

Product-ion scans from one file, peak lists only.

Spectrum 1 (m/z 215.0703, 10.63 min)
m/z 105.034 | height 240
m/z 137.023 | height 1000
m/z 215.070 | height 672
